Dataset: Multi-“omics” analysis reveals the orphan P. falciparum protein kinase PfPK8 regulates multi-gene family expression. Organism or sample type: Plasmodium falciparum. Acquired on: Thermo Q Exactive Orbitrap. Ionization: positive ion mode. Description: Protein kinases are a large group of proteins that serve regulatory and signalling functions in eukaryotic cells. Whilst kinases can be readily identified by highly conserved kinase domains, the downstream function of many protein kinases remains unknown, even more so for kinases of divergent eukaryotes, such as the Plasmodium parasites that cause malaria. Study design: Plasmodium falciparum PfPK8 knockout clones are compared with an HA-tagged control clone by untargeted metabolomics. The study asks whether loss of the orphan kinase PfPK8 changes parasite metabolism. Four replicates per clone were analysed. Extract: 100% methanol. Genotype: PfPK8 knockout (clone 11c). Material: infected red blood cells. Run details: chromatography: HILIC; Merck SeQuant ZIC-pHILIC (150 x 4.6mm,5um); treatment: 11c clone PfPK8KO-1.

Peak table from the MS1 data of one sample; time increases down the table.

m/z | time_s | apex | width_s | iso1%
217.069 | 669 | 1.9e5 | 31 | -
177.076 | 669 | 1.5e5 | 11 | -
97.065 | 669 | 1.5e5 | 22 | -
327.166 | 669 | 1.4e5 | 15 | -
226.144 | 669 | 1.2e5 | 14 | -
334.161 | 673 | 1.1e6 | 20 | -
159.149 | 673 | 3.2e5 | 19 | -
239.127 | 673 | 1.9e5 | 11 | -
295.129 | 673 | 1.7e5 | 14 | -
808.145 | 673 | 1.6e5 | 17 | -
212.068 | 673 | 1.5e5 | 14 | -
153.091 | 673 | 1.3e5 | 13 | -
786.164 | 674 | 4.6e5 | 17 | 34
356.143 | 674 | 4.2e5 | 22 | -
130.967 | 674 | 3.4e5 | 7 | -
465.256 | 674 | 2.5e5 | 12 | -
241.155 | 674 | 2.4e5 | 12 | -
320.133 | 674 | 2.4e5 | 10 | -
294.156 | 674 | 1.9e5 | 9 | -
372.117 | 674 | 1.8e5 | 12 | -
203.103 | 674 | 1.6e5 | 9 | -
235.173 | 674 | 1.6e5 | 4 | -
370.234 | 674 | 1.3e5 | 16 | -
154.084 | 675 | 1.1e6 | 11 | -
191.103 | 675 | 5.5e5 | 17 | -
251.164 | 675 | 4.1e5 | 7 | -
285.179 | 675 | 3.8e5 | 6 | -
87.100 | 675 | 2.7e5 | 15 | -
326.181 | 675 | 2.6e5 | 10 | -
100.112 | 675 | 2.6e5 | 5 | -
302.565 | 675 | 2.2e5 | 6 | -
115.075 | 675 | 1.9e5 | 35 | -
132.965 | 675 | 1.8e5 | 6 | -
161.081 | 675 | 1.8e5 | 9 | -
282.191 | 675 | 1.7e5 | 7 | -
206.139 | 675 | 1.6e5 | 4 | -
274.165 | 675 | 1.5e5 | 7 | -
314.181 | 675 | 1.5e5 | 6 | -
425.167 | 675 | 1.5e5 | 12 | -
276.144 | 675 | 1.5e5 | 6 | -
748.578 | 675 | 1.5e5 | 27 | -
244.129 | 675 | 1.5e5 | 4 | -
318.191 | 675 | 1.4e5 | 14 | -
143.070 | 675 | 1.3e5 | 13 | -
470.337 | 675 | 1.3e5 | 15 | -
132.091 | 676 | 1.1e6 | 14 | -
354.079 | 677 | 1.7e5 | 16 | -
133.099 | 678 | 2.6e5 | 14 | -
176.066 | 678 | 2.3e5 | 14 | -
412.304 | 678 | 2.1e5 | 10 | -
297.145 | 678 | 1.9e5 | 16 | -
740.519 | 678 | 1.6e5 | 24 | -
336.107 | 678 | 1.6e5 | 15 | -
215.128 | 678 | 1.5e5 | 12 | -
300.706 | 678 | 1.3e5 | 4 | -
370.701 | 678 | 1.3e5 | 12 | -
187.126 | 679 | 6.4e5 | 5 | -
340.225 | 679 | 3.1e5 | 5 | -
343.190 | 679 | 3.0e5 | 16 | -
212.078 | 679 | 2.0e5 | 4 | -
243.287 | 679 | 1.9e5 | 7 | -
339.754 | 679 | 1.4e5 | 19 | -
389.254 | 679 | 1.3e5 | 21 | -
132.114 | 680 | 1.2e6 | 7 | -
581.341 | 680 | 3.7e5 | 14 | -
132.119 | 680 | 2.7e5 | 5 | -
537.207 | 680 | 1.2e5 | 14 | -
242.284 | 681 | 6.3e5 | 79 | -
515.225 | 681 | 4.9e5 | 15 | -
362.192 | 681 | 3.6e5 | 13 | -
599.401 | 681 | 2.7e5 | 43 | -
526.874 | 681 | 1.5e5 | 18 | -
337.679 | 682 | 1.4e6 | 14 | -
144.982 | 682 | 9.4e5 | 84 | -
340.215 | 682 | 4.5e5 | 16 | -
392.203 | 682 | 2.6e5 | 12 | -
768.551 | 682 | 2.4e5 | 35 | -
202.144 | 682 | 1.4e5 | 7 | -
187.090 | 683 | 8.0e5 | 9 | -
399.235 | 683 | 6.7e5 | 12 | 28
132.116 | 683 | 4.0e5 | 4 | -
286.310 | 683 | 2.4e5 | 60 | 20
187.041 | 683 | 1.3e5 | 12 | -
497.271 | 683 | 1.3e5 | 4 | -
452.360 | 683 | 1.3e5 | 42 | -
674.351 | 684 | 3.1e5 | 14 | -
257.125 | 684 | 2.7e5 | 28 | -
276.196 | 684 | 2.0e5 | 12 | -
338.181 | 685 | 5.7e5 | 12 | 22
187.085 | 685 | 4.9e5 | 11 | -
234.134 | 685 | 3.3e5 | 72 | -
300.204 | 685 | 3.1e5 | 16 | -
188.128 | 685 | 3.1e5 | 9 | -
313.249 | 685 | 1.6e5 | 6 | -
209.090 | 685 | 1.6e5 | 10 | -
582.343 | 685 | 1.3e5 | 12 | -
260.149 | 686 | 4.6e5 | 74 | -
516.244 | 686 | 3.2e5 | 14 | 54
251.164 | 686 | 3.0e5 | 4 | -
253.079 | 686 | 2.9e5 | 16 | -
393.198 | 686 | 2.4e5 | 12 | -
235.689 | 686 | 2.1e5 | 6 | -
261.108 | 686 | 2.1e5 | 18 | -
163.075 | 686 | 1.6e5 | 8 | -
590.815 | 686 | 1.4e5 | 17 | -
332.258 | 686 | 1.3e5 | 6 | -
299.064 | 686 | 1.2e5 | 8 | -
388.157 | 687 | 4.2e5 | 13 | -
425.206 | 687 | 2.5e5 | 11 | -
132.066 | 687 | 2.3e5 | 17 | -
283.090 | 687 | 2.2e5 | 16 | -
100.112 | 687 | 1.8e5 | 11 | -
347.249 | 687 | 1.7e5 | 8 | -
307.213 | 687 | 1.5e5 | 17 | -
262.103 | 688 | 7.6e5 | 19 | -
284.086 | 688 | 1.8e5 | 15 | -
351.250 | 688 | 1.7e5 | 14 | -
377.154 | 689 | 3.4e5 | 16 | -
428.207 | 689 | 1.8e5 | 18 | -
300.059 | 689 | 1.5e5 | 15 | -
355.172 | 690 | 1.2e6 | 14 | 19
656.348 | 690 | 3.4e5 | 21 | -
187.080 | 690 | 1.8e5 | 20 | -
393.128 | 690 | 1.8e5 | 15 | -
380.148 | 690 | 1.3e5 | 4 | -
285.241 | 690 | 1.3e5 | 10 | -
150.046 | 691 | 5.0e5 | 13 | -
150.075 | 691 | 3.3e5 | 11 | -
172.040 | 692 | 3.0e5 | 15 | -
104.053 | 693 | 8.4e5 | 14 | -
655.345 | 693 | 8.0e5 | 24 | -
443.196 | 693 | 3.3e5 | 17 | -
227.079 | 694 | 1.5e6 | 15 | 14
409.187 | 694 | 1.2e6 | 12 | -
217.141 | 694 | 5.3e5 | 18 | -
354.148 | 694 | 2.0e5 | 9 | 32
249.061 | 694 | 1.9e5 | 18 | -
102.055 | 694 | 1.6e5 | 8 | -
348.170 | 694 | 1.4e5 | 16 | -
243.053 | 695 | 9.8e5 | 14 | 17
431.169 | 695 | 2.0e5 | 11 | -
416.185 | 695 | 2.0e5 | 15 | -
348.756 | 695 | 1.7e5 | 7 | -
446.225 | 695 | 1.6e5 | 19 | -
146.060 | 695 | 1.6e5 | 15 | -
144.081 | 696 | 1.5e5 | 11 | -
157.086 | 696 | 1.3e5 | 34 | -
213.178 | 696 | 1.2e5 | 12 | -
511.761 | 697 | 4.8e5 | 14 | 62
410.190 | 697 | 3.1e5 | 10 | -
536.211 | 697 | 2.7e5 | 12 | -
381.177 | 697 | 1.3e5 | 10 | -
177.087 | 698 | 8.9e5 | 17 | -
339.251 | 698 | 3.4e5 | 53 | -
212.078 | 698 | 2.5e5 | 17 | -
133.072 | 698 | 2.4e5 | 22 | -
564.134 | 698 | 1.7e5 | 8 | -
301.115 | 698 | 1.4e5 | 7 | -
301.151 | 698 | 1.2e5 | 5 | -
199.069 | 699 | 2.4e5 | 19 | -
159.092 | 699 | 1.4e5 | 12 | -
577.309 | 699 | 1.3e5 | 19 | -
226.144 | 699 | 1.3e5 | 10 | -
227.677 | 700 | 2.3e5 | 16 | -
290.160 | 700 | 1.4e5 | 16 | -
343.234 | 700 | 1.3e5 | 15 | -
118.065 | 700 | 1.3e5 | 14 | -
194.118 | 703 | 2.8e5 | 85 | -
250.051 | 703 | 2.8e5 | 50 | -
173.042 | 703 | 1.7e5 | 17 | -
146.165 | 703 | 1.6e5 | 31 | -
100.112 | 704 | 2.0e5 | 18 | -
322.187 | 704 | 1.3e5 | 12 | -
289.159 | 706 | 4.4e5 | 17 | 33
498.231 | 706 | 1.9e5 | 18 | -
857.379 | 706 | 1.7e5 | 12 | -
579.785 | 706 | 1.4e5 | 9 | 50
447.714 | 707 | 1.1e6 | 11 | 51
458.704 | 707 | 2.3e5 | 11 | 44
133.086 | 707 | 2.0e5 | 57 | -
161.081 | 707 | 1.5e5 | 15 | -
168.087 | 708 | 5.8e5 | 14 | -
218.113 | 708 | 3.4e5 | 15 | -
916.401 | 708 | 2.5e5 | 13 | 55
307.060 | 708 | 2.1e5 | 40 | -
366.133 | 708 | 1.6e5 | 15 | -
894.420 | 709 | 1.0e6 | 14 | 47
320.165 | 710 | 1.2e5 | 10 | -
248.124 | 711 | 3.0e5 | 21 | -
429.193 | 711 | 2.3e5 | 12 | -
395.178 | 711 | 2.0e5 | 18 | -
163.075 | 711 | 1.4e5 | 8 | -
200.237 | 711 | 1.3e5 | 39 | -
266.075 | 712 | 6.4e5 | 13 | 10
282.048 | 712 | 3.1e5 | 14 | -
720.319 | 713 | 3.1e5 | 15 | 41
455.181 | 713 | 1.9e5 | 13 | -
229.080 | 714 | 2.6e5 | 14 | -
339.119 | 717 | 3.0e5 | 15 | 23
245.186 | 718 | 3.3e5 | 92 | -
